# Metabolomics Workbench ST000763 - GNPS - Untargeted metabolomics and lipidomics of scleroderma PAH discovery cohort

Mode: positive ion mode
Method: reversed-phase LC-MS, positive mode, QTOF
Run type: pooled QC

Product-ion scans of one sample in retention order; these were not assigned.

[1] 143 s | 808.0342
{487.2803, 20}|{546.3513, 100}|{547.3585, 4}|{808.0282, 32}

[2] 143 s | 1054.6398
{524.3694, 100}|{530.3805, 3}|{531.3817, 3}|{546.3510, 5}|{1054.6382, 20}

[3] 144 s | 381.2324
{321.2104, 100}|{381.2314, 10}

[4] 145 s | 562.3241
{104.1082, 3}|{377.0888, 1}|{503.2528, 16}|{504.3064, 1}|{544.3487, 1}|{545.2856, 4}|{545.4145, 1}|{562.3265, 100}

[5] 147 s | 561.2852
{59.0634, 8}|{282.2472, 1}|{293.2465, 1}|{441.1672, 3}|{479.1927, 1}|{501.2779, 1}|{501.3242, 2}|{525.4484, 1}|{543.3707, 1}|{543.3984, 1}|{543.4667, 1}|{543.4811, 3}|{544.4586, 3}|{561.2860, 100}

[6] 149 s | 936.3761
{283.1867, 2}|{300.1556, 2}|{300.2105, 2}|{371.2263, 2}|{581.2380, 8}|{583.3838, 5}|{610.1360, 4}|{637.3036, 73}|{654.1265, 39}|{654.3290, 45}|{659.2866, 3}|{660.2934, 3}|{876.5792, 4}|{936.3805, 100}

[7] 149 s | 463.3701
{165.0905, 18}|{205.1139, 3}|{279.2301, 4}|{289.2142, 3}|{342.0168, 3}|{345.2650, 3}|{403.2141, 100}|{404.1958, 5}|{427.3527, 50}|{428.3067, 6}|{430.0984, 3}|{445.3617, 19}|{445.3966, 6}|{446.3336, 4}

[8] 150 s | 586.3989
{219.1738, 35}|{220.1767, 52}|{221.1793, 31}|{222.1842, 9}|{253.2156, 4}|{263.2355, 4}|{279.2347, 4}|{281.2499, 5}|{289.2372, 4}|{317.2702, 6}|{487.4378, 4}|{551.4623, 20}|{569.4788, 12}|{586.3935, 100}

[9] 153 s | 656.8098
{525.1790, 6}|{526.1804, 5}|{527.1824, 10}|{581.2426, 29}|{582.2474, 11}|{583.2480, 39}|{584.2515, 7}|{637.3023, 93}|{638.3036, 7}|{639.3093, 100}|{640.3119, 29}|{648.2958, 4}|{654.3318, 14}|{656.8057, 34}

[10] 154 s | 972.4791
{525.1802, 2}|{581.2416, 16}|{637.3027, 100}|{638.3090, 16}|{654.3304, 34}|{655.3328, 2}|{972.4782, 26}

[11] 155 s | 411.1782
{100.1157, 5}|{133.0645, 63}|{195.1272, 5}|{196.1302, 8}|{197.1277, 12}|{198.1302, 9}|{277.1046, 4}|{309.2144, 4}|{310.2043, 12}|{310.2210, 9}|{393.3651, 7}|{394.3045, 5}|{394.3471, 18}|{411.1813, 100}

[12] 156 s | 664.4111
{88.1124, 1}|{124.9963, 1}|{184.0737, 18}|{344.3048, 1}|{442.2939, 1}|{531.2635, 1}|{552.2505, 1}|{554.2478, 2}|{581.2419, 3}|{637.3062, 5}|{654.3344, 2}|{664.4178, 100}

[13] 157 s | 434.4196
{88.0785, 6}|{88.0903, 4}|{88.1136, 100}|{100.1112, 4}|{181.0796, 4}|{351.2293, 4}|{361.1745, 12}|{381.3182, 4}|{399.3343, 6}|{416.3060, 9}|{416.3543, 9}|{417.2155, 9}|{417.3243, 10}|{434.4215, 98}

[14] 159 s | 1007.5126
{369.2994, 95}|{370.3014, 100}|{371.3053, 44}|{616.1790, 23}|{617.1767, 47}|{617.4691, 7}|{617.4836, 8}|{637.3059, 74}|{638.2974, 17}|{638.3168, 9}|{654.3283, 20}|{655.3327, 9}|{724.4062, 42}|{947.5098, 65}

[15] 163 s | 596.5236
{100.1128, 16}|{137.0592, 21}|{279.2332, 5}|{403.3559, 88}|{427.3565, 5}|{468.3605, 6}|{525.4623, 8}|{543.3676, 23}|{543.4765, 35}|{560.4744, 6}|{561.4847, 100}|{578.4827, 10}|{579.4927, 26}|{596.5185, 88}

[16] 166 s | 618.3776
{88.0768, 4}|{88.1135, 44}|{119.0856, 5}|{133.0656, 1}|{263.1276, 2}|{307.1151, 1}|{397.2013, 3}|{411.1749, 1}|{531.2730, 24}|{559.1676, 3}|{618.3708, 100}

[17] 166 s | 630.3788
{83.0872, 2}|{100.1133, 31}|{119.0863, 21}|{133.0651, 5}|{263.1282, 9}|{307.1195, 4}|{397.2009, 15}|{411.1783, 6}|{531.2738, 92}|{630.3770, 100}

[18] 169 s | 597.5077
{59.0628, 31}|{137.0602, 20}|{281.2477, 49}|{317.2674, 27}|{403.3576, 26}|{404.3601, 100}|{455.1352, 13}|{537.2811, 17}|{544.3702, 27}|{544.4818, 16}|{561.4847, 27}|{562.4897, 63}|{579.4955, 62}|{580.4995, 13}

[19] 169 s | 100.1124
{53.0407, 3}|{55.0574, 100}|{83.0874, 81}|{100.1146, 79}

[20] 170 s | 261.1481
{98.9759, 100}|{99.9805, 41}|{135.0778, 13}|{140.0007, 51}|{141.0099, 16}|{158.9972, 30}|{159.0301, 25}|{159.1152, 30}|{160.0000, 26}|{160.0377, 28}|{200.9739, 9}|{201.0130, 12}|{201.0641, 21}|{220.0964, 36}

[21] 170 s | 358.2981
{87.0459, 8}|{88.1142, 5}|{137.0989, 3}|{152.0600, 5}|{165.0674, 3}|{212.2327, 3}|{215.0325, 4}|{229.0452, 3}|{247.0508, 4}|{256.9630, 7}|{291.2687, 4}|{298.2723, 14}|{341.0940, 96}|{358.2931, 100}

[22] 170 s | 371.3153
{59.0636, 21}|{73.0487, 12}|{88.1108, 23}|{101.0611, 22}|{129.0541, 40}|{173.1264, 12}|{241.1697, 19}|{265.0183, 19}|{266.9987, 74}|{284.1526, 12}|{310.3116, 14}|{354.3349, 14}|{354.3499, 35}|{355.0678, 100}

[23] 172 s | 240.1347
{85.0409, 22}|{106.0371, 4}|{127.0851, 49}|{149.0204, 8}|{153.1092, 6}|{155.1129, 5}|{170.0910, 8}|{180.9830, 7}|{195.1234, 4}|{198.0906, 14}|{198.1340, 3}|{223.1143, 16}|{223.1519, 4}|{240.1332, 100}

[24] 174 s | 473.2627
{59.0633, 18}|{88.1134, 2}|{281.0515, 2}|{413.1279, 1}|{413.2673, 60}|{414.2719, 2}|{420.3265, 2}|{420.4061, 1}|{455.3212, 2}|{473.2645, 100}

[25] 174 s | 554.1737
{73.0484, 2}|{207.0315, 10}|{223.0629, 28}|{266.9990, 20}|{281.0511, 21}|{297.0819, 6}|{341.0159, 4}|{355.0697, 70}|{371.1008, 100}|{429.0889, 2}|{445.1223, 3}|{519.1355, 6}|{537.1490, 11}|{554.1740, 18}

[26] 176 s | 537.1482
{207.0328, 15}|{211.0152, 11}|{223.0627, 20}|{266.9990, 12}|{269.1347, 11}|{281.0497, 18}|{282.0538, 7}|{326.9636, 5}|{355.0693, 52}|{371.1002, 100}|{477.2482, 6}|{481.1573, 13}|{519.1297, 16}|{537.1507, 14}

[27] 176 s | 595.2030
{59.0636, 25}|{119.0862, 1}|{279.2191, 1}|{405.3748, 4}|{506.4476, 1}|{524.4506, 3}|{542.4761, 3}|{560.4724, 32}|{577.4778, 7}|{578.4665, 1}|{578.4976, 6}|{595.2014, 100}

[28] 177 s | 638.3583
{83.0857, 7}|{100.1134, 100}|{101.1152, 7}|{526.9988, 8}|{539.2603, 5}|{543.0294, 4}|{553.2668, 9}|{578.3265, 4}|{581.2491, 5}|{582.2537, 11}|{585.4966, 4}|{594.2515, 5}|{621.5036, 4}|{638.3585, 57}

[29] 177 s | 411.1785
{59.0648, 9}|{88.1193, 2}|{105.0749, 7}|{133.0652, 65}|{151.0361, 6}|{221.1562, 7}|{264.1670, 15}|{268.1273, 26}|{324.2067, 8}|{394.2805, 18}|{394.3085, 18}|{411.1772, 100}

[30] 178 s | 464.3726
{74.0980, 55}|{88.1132, 5}|{89.0611, 3}|{100.1121, 2}|{133.0800, 3}|{207.0292, 3}|{223.0619, 5}|{342.0284, 3}|{404.2099, 4}|{419.3185, 7}|{429.0839, 5}|{429.3003, 4}|{447.3673, 3}|{464.3741, 100}

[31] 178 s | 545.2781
{165.0301, 3}|{183.0414, 15}|{229.0008, 33}|{379.1042, 10}|{435.1678, 100}|{545.2781, 46}

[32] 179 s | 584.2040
{100.1129, 9}|{183.1241, 4}|{201.1282, 4}|{219.1688, 4}|{311.2964, 6}|{311.3047, 4}|{351.2019, 7}|{371.0988, 3}|{372.1005, 4}|{373.0995, 7}|{521.1304, 5}|{549.4477, 11}|{567.4731, 6}|{584.2018, 100}

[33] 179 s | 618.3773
{88.0768, 6}|{88.1130, 29}|{119.0842, 5}|{133.0643, 2}|{161.1312, 2}|{263.1274, 3}|{397.1992, 4}|{411.1737, 2}|{435.1635, 1}|{500.1464, 1}|{531.2722, 28}|{559.1667, 4}|{573.3191, 2}|{618.3706, 100}

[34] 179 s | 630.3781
{83.0869, 2}|{100.1133, 27}|{119.0858, 16}|{133.0646, 4}|{235.1500, 2}|{263.1258, 7}|{307.1174, 3}|{397.2009, 9}|{411.1801, 5}|{531.2726, 75}|{630.3763, 100}

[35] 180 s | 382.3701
{83.0870, 8}|{88.1145, 4}|{100.1134, 100}|{127.0857, 4}|{213.1368, 8}|{214.2530, 3}|{239.1459, 11}|{281.1216, 4}|{283.1770, 4}|{295.2042, 4}|{323.2351, 4}|{365.3081, 8}|{365.3482, 16}|{382.3654, 70}

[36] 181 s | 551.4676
{59.0614, 5}|{279.2283, 5}|{379.2787, 4}|{401.3321, 6}|{491.2076, 7}|{491.2633, 11}|{491.2952, 5}|{497.4411, 13}|{515.4507, 18}|{533.4494, 44}|{533.4759, 13}|{534.2812, 19}|{534.4033, 6}|{551.4683, 100}

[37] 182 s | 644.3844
{89.0619, 15}|{100.1125, 17}|{133.0849, 24}|{177.1129, 15}|{221.1389, 7}|{229.0022, 17}|{265.1667, 10}|{371.2094, 14}|{435.1642, 55}|{455.3388, 11}|{459.2779, 78}|{545.2875, 100}|{584.2669, 12}|{627.4747, 21}

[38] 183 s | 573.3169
{119.0870, 9}|{133.0655, 5}|{133.1024, 10}|{161.1329, 35}|{263.1260, 4}|{397.2018, 4}|{411.1783, 3}|{513.2925, 3}|{520.4769, 4}|{555.4330, 6}|{555.4681, 3}|{556.3224, 6}|{556.4330, 5}|{573.3197, 100}

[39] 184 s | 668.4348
{100.1123, 6}|{119.0872, 5}|{309.2112, 39}|{310.2124, 30}|{323.2254, 55}|{324.2295, 53}|{341.2372, 5}|{383.2573, 4}|{384.2545, 11}|{569.3774, 9}|{607.4919, 7}|{608.5014, 100}|{651.3021, 4}|{651.4433, 3}

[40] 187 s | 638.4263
{59.0631, 13}|{363.1752, 1}|{419.2294, 2}|{475.2942, 1}|{518.3524, 1}|{543.0441, 1}|{582.2407, 4}|{585.4825, 1}|{593.3569, 5}|{603.1660, 1}|{603.4759, 1}|{621.3115, 8}|{621.4836, 1}|{638.4244, 100}

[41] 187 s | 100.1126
{53.0413, 4}|{55.0577, 100}|{83.0875, 80}|{100.1139, 73}

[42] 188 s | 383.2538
{323.2253, 100}|{341.2334, 2}|{383.2532, 70}

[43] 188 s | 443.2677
{309.2084, 31}|{323.2244, 100}|{383.2462, 19}

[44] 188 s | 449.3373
{59.0634, 48}|{104.9937, 2}|{315.2305, 2}|{367.2816, 25}|{389.2575, 7}|{393.0663, 1}|{431.3481, 2}|{432.3484, 2}|{449.3353, 100}

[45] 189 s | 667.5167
{309.2096, 22}|{323.2249, 24}|{383.2461, 5}|{607.4944, 24}|{665.3876, 1}|{667.5167, 100}

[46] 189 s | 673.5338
{329.2421, 100}|{367.2807, 18}|{389.2639, 5}|{613.4999, 4}|{673.5328, 63}

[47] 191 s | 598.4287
{203.1429, 2}|{219.1741, 100}|{220.1774, 78}|{525.3141, 2}|{581.3778, 12}

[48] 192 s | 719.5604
{184.0719, 4}|{301.1385, 4}|{329.2435, 25}|{329.3179, 3}|{413.2635, 100}|{659.2645, 3}|{659.2913, 3}|{659.4359, 2}|{675.4502, 2}|{675.4974, 4}

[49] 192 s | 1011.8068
{309.2108, 5}|{383.2444, 5}|{621.5052, 6}|{635.4800, 4}|{667.5156, 100}|{727.3685, 4}|{727.4572, 10}|{727.4998, 5}|{727.5461, 4}|{891.7600, 3}|{951.6172, 15}|{951.7138, 19}|{951.7881, 12}|{1011.8025, 98}

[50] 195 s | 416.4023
{88.1138, 22}|{100.1133, 8}|{119.0869, 6}|{163.1473, 4}|{281.2472, 11}|{283.2643, 10}|{316.2982, 15}|{345.3492, 16}|{363.3188, 5}|{363.3625, 33}|{381.3734, 100}|{398.3402, 55}|{399.2513, 17}|{399.3441, 16}

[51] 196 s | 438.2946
{113.0012, 13}|{149.0229, 3}|{150.0262, 2}|{169.0264, 76}|{239.1495, 7}|{393.2917, 5}|{397.2921, 2}|{421.2711, 100}|{421.3572, 6}|{438.2979, 28}

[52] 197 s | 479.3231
{59.0636, 5}|{88.0769, 9}|{88.1133, 100}|{89.0804, 2}|{89.1160, 25}|{461.3840, 3}

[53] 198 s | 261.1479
{98.9755, 100}|{99.9805, 23}|{140.0021, 27}|{141.0024, 12}|{141.0387, 13}|{158.9937, 17}|{159.0338, 31}|{160.0010, 11}|{160.0354, 21}|{200.0575, 8}|{201.0248, 13}|{201.0641, 19}|{220.0941, 8}|{244.1255, 7}

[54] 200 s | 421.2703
{113.0002, 4}|{169.0250, 17}|{257.0024, 3}|{385.3308, 3}|{386.3333, 100}|{404.3444, 53}|{421.2696, 26}

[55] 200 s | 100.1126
{53.0411, 5}|{55.0580, 100}|{83.0878, 86}|{100.1144, 80}

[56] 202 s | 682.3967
{59.0634, 13}|{119.0858, 4}|{133.0661, 3}|{353.1862, 8}|{397.1973, 3}|{411.1725, 3}|{525.2137, 5}|{531.2737, 6}|{581.2745, 16}|{608.2601, 3}|{622.1852, 8}|{637.3393, 100}|{665.3409, 14}|{665.3922, 2}

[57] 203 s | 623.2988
{59.0627, 9}|{59.0810, 1}|{100.1105, 2}|{233.0835, 1}|{481.2069, 1}|{521.1098, 2}|{561.2000, 1}|{563.2070, 1}|{563.2194, 3}|{563.3583, 2}|{563.4039, 2}|{579.1592, 1}|{606.4232, 1}|{623.2993, 100}

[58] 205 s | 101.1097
{54.0415, 1}|{55.0569, 11}|{55.0683, 1}|{56.0600, 19}|{59.0634, 22}|{60.0462, 2}|{83.0891, 5}|{84.0897, 20}|{84.1043, 5}|{101.1115, 100}

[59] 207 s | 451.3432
{59.0632, 41}|{60.0676, 12}|{60.0834, 8}|{88.1144, 4}|{100.1111, 2}|{263.1347, 5}|{389.2592, 2}|{391.0992, 6}|{392.2885, 5}|{433.3573, 10}|{433.4190, 18}|{434.3648, 8}|{434.3892, 4}|{451.3494, 100}

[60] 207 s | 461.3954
{59.0661, 56}|{100.1139, 9}|{119.0873, 35}|{120.0866, 19}|{135.0812, 10}|{355.2375, 8}|{416.2167, 100}|{420.2045, 66}|{443.3198, 27}

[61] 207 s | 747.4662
{177.0904, 11}|{178.0956, 5}|{276.0960, 5}|{294.1138, 5}|{400.1480, 7}|{438.1926, 9}|{506.1922, 35}|{562.2551, 36}|{614.1784, 6}|{618.3162, 100}|{674.3778, 39}|{685.4318, 6}|{730.4533, 16}|{747.4642, 60}

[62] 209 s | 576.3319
{88.1136, 2}|{119.0854, 24}|{133.0641, 6}|{235.1501, 3}|{243.1001, 3}|{263.1281, 4}|{307.1145, 3}|{397.1988, 14}|{411.1804, 5}|{531.2717, 100}|{541.4481, 3}|{559.2912, 4}|{559.4681, 8}|{576.3301, 96}

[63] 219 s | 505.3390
{59.0631, 22}|{115.0866, 1}|{133.0624, 2}|{149.0235, 1}|{187.1416, 1}|{337.2220, 1}|{392.2804, 2}|{447.3826, 1}|{461.2173, 2}|{469.4253, 1}|{470.3403, 2}|{488.2952, 2}|{488.3780, 1}|{505.3391, 100}

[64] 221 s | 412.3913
{69.0720, 2}|{88.1136, 2}|{100.1125, 9}|{109.1013, 2}|{123.1173, 2}|{137.1317, 3}|{151.1479, 3}|{395.3874, 100}

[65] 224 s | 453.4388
{59.0629, 26}|{83.0869, 4}|{88.1135, 9}|{100.1094, 3}|{239.1533, 14}|{352.2131, 4}|{354.3114, 8}|{417.4014, 4}|{418.3395, 5}|{418.3637, 11}|{435.4259, 12}|{436.3454, 8}|{436.3812, 11}|{453.4437, 100}

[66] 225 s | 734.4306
{327.0797, 4}|{391.2819, 3}|{557.1502, 2}|{616.1762, 100}|{638.1599, 5}|{674.2278, 29}|{734.4317, 18}

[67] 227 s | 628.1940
{207.0314, 6}|{223.0632, 26}|{241.0729, 3}|{266.9988, 19}|{281.0504, 20}|{297.0825, 7}|{341.0171, 18}|{355.0696, 90}|{371.1008, 100}|{429.0891, 16}|{445.1193, 28}|{593.1542, 8}|{611.1677, 6}|{628.1924, 66}

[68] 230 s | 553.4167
{59.0628, 100}|{321.1062, 26}|{402.2758, 26}|{475.3512, 25}|{489.4656, 35}|{493.2217, 33}|{493.3652, 25}|{494.2609, 22}|{499.4429, 43}|{517.4548, 28}|{535.4138, 23}|{535.4740, 35}|{536.3107, 33}|{536.4473, 33}

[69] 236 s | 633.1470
{184.0760, 4}|{358.0652, 4}|{373.1003, 3}|{374.0880, 4}|{498.1421, 16}|{511.1500, 5}|{555.1429, 7}|{556.1470, 6}|{557.1592, 7}|{571.1761, 27}|{601.4543, 4}|{615.1564, 4}|{615.1849, 3}|{616.1754, 100}

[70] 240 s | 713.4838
{88.1125, 16}|{163.1115, 28}|{219.1697, 39}|{311.2858, 17}|{322.2274, 9}|{528.2720, 73}|{530.4503, 17}|{614.1808, 100}|{616.2009, 42}|{653.1512, 25}|{654.4506, 52}|{696.4378, 13}

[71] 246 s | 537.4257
{59.0635, 16}|{281.0460, 2}|{282.0495, 1}|{335.1671, 1}|{385.2970, 2}|{433.2926, 1}|{477.3190, 4}|{501.4188, 1}|{502.4354, 1}|{519.4438, 1}|{520.1566, 1}|{535.7092, 1}|{537.4271, 100}

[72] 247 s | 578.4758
{100.1139, 5}|{153.0533, 3}|{279.2343, 3}|{280.2354, 3}|{321.2410, 3}|{348.1830, 4}|{419.3516, 15}|{419.3872, 3}|{461.3643, 11}|{479.3740, 65}|{525.4662, 11}|{543.4759, 32}|{560.4755, 3}|{561.4869, 100}

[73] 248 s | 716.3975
{119.0852, 16}|{285.1693, 6}|{431.2300, 15}|{451.1674, 6}|{497.2021, 4}|{507.2272, 4}|{539.2778, 4}|{563.2808, 10}|{565.3010, 34}|{616.1706, 9}|{617.1771, 46}|{617.3329, 3}|{699.3697, 83}|{716.4003, 100}

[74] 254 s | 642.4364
{119.0847, 18}|{135.0798, 3}|{211.2049, 12}|{279.1207, 2}|{339.2614, 5}|{357.2634, 42}|{465.1154, 3}|{473.3296, 33}|{491.3356, 65}|{505.3196, 2}|{543.3041, 10}|{606.4626, 5}|{625.4051, 100}|{642.4337, 67}

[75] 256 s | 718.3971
{100.1119, 11}|{184.0719, 12}|{185.0790, 3}|{463.3279, 4}|{464.3217, 3}|{616.1712, 15}|{617.1779, 14}|{618.1570, 2}|{618.1874, 4}|{619.1857, 6}|{619.2037, 2}|{658.1598, 6}|{674.3383, 2}|{718.3975, 100}

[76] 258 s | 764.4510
{100.1138, 3}|{119.0853, 3}|{133.0659, 3}|{237.1617, 2}|{279.1222, 3}|{307.1156, 3}|{411.1834, 4}|{531.2739, 8}|{579.5356, 5}|{616.1710, 10}|{617.1772, 52}|{665.3492, 13}|{704.2806, 3}|{764.4503, 100}

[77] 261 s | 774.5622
{184.0727, 18}|{756.5519, 63}|{774.5577, 100}

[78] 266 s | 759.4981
{177.1290, 11}|{184.0722, 38}|{185.0755, 4}|{203.1458, 4}|{219.1730, 100}|{429.3766, 4}|{518.1769, 5}|{637.4370, 4}|{695.5106, 6}|{701.4073, 6}|{741.5064, 4}|{741.5449, 4}|{742.4319, 13}|{742.4671, 10}

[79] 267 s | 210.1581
{84.0835, 6}|{85.0375, 2}|{117.0914, 9}|{126.0672, 57}|{140.1151, 3}|{150.0252, 11}|{151.0469, 5}|{151.1250, 11}|{168.0639, 22}|{168.1166, 70}|{175.0930, 9}|{210.1614, 100}

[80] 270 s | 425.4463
{88.0765, 19}|{88.1132, 100}|{239.1487, 3}|{326.2869, 3}|{338.2147, 4}|{408.3401, 6}|{408.3959, 3}|{425.4476, 29}

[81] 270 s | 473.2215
{117.0097, 2}|{147.0201, 14}|{147.1168, 4}|{159.0194, 2}|{165.0302, 6}|{210.9919, 4}|{229.0020, 5}|{305.0331, 6}|{361.0961, 15}|{417.1582, 100}|{473.2208, 47}

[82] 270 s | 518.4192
{83.0882, 4}|{88.1146, 6}|{100.1130, 45}|{102.0933, 6}|{249.0678, 7}|{305.1360, 6}|{360.3329, 6}|{361.1914, 28}|{417.1563, 54}|{417.2548, 17}|{417.2737, 4}|{458.3015, 4}|{473.3181, 19}|{518.4181, 100}

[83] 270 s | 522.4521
{88.1149, 49}|{132.1383, 91}|{165.0912, 22}|{356.2391, 13}|{423.3694, 15}|{427.3588, 18}|{445.3615, 24}|{445.3857, 26}|{487.3689, 50}|{487.3879, 59}|{504.3442, 16}|{505.3939, 16}|{505.4452, 48}|{522.4540, 100}

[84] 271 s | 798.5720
{113.1330, 3}|{149.0226, 17}|{167.0341, 5}|{184.0717, 22}|{261.1466, 3}|{279.1596, 7}|{391.2823, 100}|{408.3132, 3}|{780.5506, 41}

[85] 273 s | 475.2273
{147.0204, 6}|{148.0246, 3}|{149.0256, 2}|{165.0298, 3}|{279.1152, 4}|{305.0339, 3}|{335.1763, 7}|{361.0968, 6}|{362.1018, 5}|{363.1008, 7}|{417.1600, 15}|{418.1619, 31}|{419.1659, 100}|{475.2284, 70}

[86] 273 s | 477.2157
{147.1166, 3}|{159.0797, 4}|{193.0404, 4}|{213.1639, 6}|{215.1427, 16}|{223.0516, 23}|{243.1741, 7}|{271.2060, 27}|{279.1143, 41}|{305.0340, 24}|{335.1776, 74}|{361.0967, 56}|{417.1586, 100}|{477.2156, 8}

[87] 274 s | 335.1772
{57.0737, 3}|{149.0204, 8}|{159.0740, 2}|{205.0463, 4}|{215.1437, 10}|{223.0528, 10}|{231.1670, 2}|{243.1750, 12}|{269.1903, 2}|{271.2053, 28}|{279.1130, 16}|{281.1350, 4}|{283.1469, 9}|{335.1773, 100}

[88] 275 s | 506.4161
{88.0777, 11}|{88.1135, 76}|{116.1421, 2}|{227.1960, 2}|{321.0239, 5}|{335.1866, 2}|{347.0864, 2}|{377.0893, 19}|{423.1960, 4}|{433.1537, 21}|{489.2096, 18}|{506.4214, 100}

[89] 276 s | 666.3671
{335.1766, 3}|{433.1528, 3}|{453.1193, 3}|{509.1851, 13}|{565.2462, 10}|{621.3089, 100}|{666.3654, 79}

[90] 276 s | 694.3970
{74.0985, 11}|{509.1800, 1}|{565.2407, 1}|{579.5346, 13}|{621.3104, 4}|{692.1728, 1}|{694.3989, 100}

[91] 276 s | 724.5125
{100.1118, 4}|{102.1287, 96}|{103.0898, 5}|{103.1312, 32}|{184.0740, 33}|{511.1888, 6}|{621.3046, 15}|{622.3122, 33}|{623.3112, 100}|{667.1913, 8}|{683.2260, 100}
